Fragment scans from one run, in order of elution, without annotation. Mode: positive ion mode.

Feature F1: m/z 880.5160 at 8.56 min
abundant (40-100%): [184.073]
less abundant (10-40%): [821.479 / 813.547 / 133.090]
low abundance (0-10%): [226.955 / 222.137 / 179.070 / 170.099 / 185.075 / 586.798]

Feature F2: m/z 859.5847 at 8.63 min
abundant (40-100%): [184.073]
less abundant (10-40%): [185.075]
low abundance (0-10%): [191.124 / 133.088 / 674.517 / 677.478 / 213.111 / 842.581 / 313.278 / 104.105]

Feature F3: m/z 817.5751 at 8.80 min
abundant (40-100%): [184.072]
less abundant (10-40%): [630.479 / 813.549]
low abundance (0-10%): [814.544 / 754.470 / 631.472 / 755.475 / 185.076 / 756.480 / 629.462]

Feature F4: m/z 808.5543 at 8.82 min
abundant (40-100%): [629.472 / 753.466 / 184.072]
less abundant (10-40%): [133.086 / 177.111 / 191.130 / 86.099]
low abundance (0-10%): [147.103 / 497.220 / 630.475]

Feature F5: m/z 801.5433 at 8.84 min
abundant (40-100%): [184.073]
less abundant (10-40%): [133.086]
low abundance (0-10%): [185.077 / 189.150 / 327.230 / 137.102 / 772.558 / 629.473 / 184.888 / 143.106]

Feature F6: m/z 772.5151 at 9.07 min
abundant (40-100%): [184.072]
less abundant (10-40%): [133.087 / 145.114 / 205.147 / 191.127]
low abundance (0-10%): [389.219 / 200.950 / 219.161 / 403.245 / 631.489]

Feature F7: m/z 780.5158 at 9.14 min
abundant (40-100%): [184.072]
less abundant (10-40%): [133.085 / 177.111 / 191.128 / 205.141 / 235.149]
low abundance (0-10%): [639.484 / 597.444 / 159.133 / 721.443]

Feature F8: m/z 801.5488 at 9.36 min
abundant (40-100%): [184.072]
less abundant (10-40%): [401.338 / 191.126 / 101.062 / 133.088]
low abundance (0-10%): [129.089 / 177.113 / 315.164 / 205.137 / 88.049]

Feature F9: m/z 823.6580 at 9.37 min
abundant (40-100%): [423.321 / 184.071 / 441.332]
less abundant (10-40%): [424.319 / 147.103 / 442.335 / 821.565 / 177.113]
low abundance (0-10%): [191.125 / 421.223]

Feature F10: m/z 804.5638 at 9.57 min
abundant (40-100%): [184.073]
less abundant (10-40%): [147.100 / 133.088]
low abundance (0-10%): [213.100 / 185.079 / 417.249 / 180.103 / 413.260 / 287.145 / 800.641]

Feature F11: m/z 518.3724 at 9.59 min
abundant (40-100%): [361.188 / 362.193]
less abundant (10-40%): [305.130 / 417.259 / 473.307 / 418.258]
low abundance (0-10%): [305.093 / 193.083 / 146.107 / 123.043]

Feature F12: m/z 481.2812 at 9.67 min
abundant (40-100%): [481.281]
low abundance (0-10%): [236.050 / 135.001 / 185.888 / 101.060 / 109.102 / 293.123 / 193.075 / 191.178 / 80.948]

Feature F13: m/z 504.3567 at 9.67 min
abundant (40-100%): [347.174 / 291.115 / 235.052]
less abundant (10-40%): [348.182 / 403.241 / 292.114 / 184.895]
low abundance (0-10%): [163.031 / 236.054 / 257.179]

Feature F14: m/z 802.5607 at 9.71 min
abundant (40-100%): [184.072]
less abundant (10-40%): [213.108 / 89.061 / 200.952 / 133.089]
low abundance (0-10%): [185.077 / 177.116 / 145.122 / 221.131 / 191.121]

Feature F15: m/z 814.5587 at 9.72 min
abundant (40-100%): [184.073]
less abundant (10-40%): [481.282 / 133.085 / 177.114]
low abundance (0-10%): [213.110 / 191.130 / 311.203 / 143.099 / 89.061 / 227.124]

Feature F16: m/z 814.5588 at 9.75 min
abundant (40-100%): [184.073]
less abundant (10-40%): [481.274 / 205.142]
low abundance (0-10%): [177.111 / 147.102 / 191.128 / 185.074 / 133.084 / 200.953 / 87.046]

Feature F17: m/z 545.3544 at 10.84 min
abundant (40-100%): [177.014]
less abundant (10-40%): [545.359 / 178.018]
low abundance (0-10%): [543.435 / 237.101 / 183.093 / 247.086 / 435.248 / 161.128 / 431.230]

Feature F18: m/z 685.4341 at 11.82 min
abundant (40-100%): [685.432]
low abundance (0-10%): [169.045 / 137.089 / 173.004 / 369.161 / 394.747 / 169.084 / 383.185 / 291.131 / 102.126]

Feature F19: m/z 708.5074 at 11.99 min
abundant (40-100%): [551.324 / 607.388 / 495.260 / 663.449]
less abundant (10-40%): [552.329 / 608.388 / 664.453 / 496.268]
low abundance (0-10%): [439.197 / 607.323]

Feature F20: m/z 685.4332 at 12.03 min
abundant (40-100%): [685.435]
low abundance (0-10%): [496.273]

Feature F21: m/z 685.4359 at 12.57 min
abundant (40-100%): [685.433]
less abundant (10-40%): [615.506]
low abundance (0-10%): [209.076 / 157.101 / 433.187 / 683.328 / 99.044 / 198.082 / 397.066 / 193.082]

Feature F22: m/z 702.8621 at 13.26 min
abundant (40-100%): [226.950]
less abundant (10-40%): [362.924 / 158.966]
low abundance (0-10%): [227.956 / 294.940 / 430.911 / 363.923 / 200.950 / 291.897 / 336.922]

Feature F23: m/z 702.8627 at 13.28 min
abundant (40-100%): [226.950]
less abundant (10-40%): [158.964 / 362.923]
low abundance (0-10%): [430.912 / 294.936 / 200.956 / 279.153 / 363.929 / 90.980 / 228.955]

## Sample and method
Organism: Mus musculus
Instrument: maXis 4G
Run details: material: blood; extract: methanol-water (7:3); treatment: vehicle
Study: Bile acids gavage experiment
Keywords: bile acids, mice
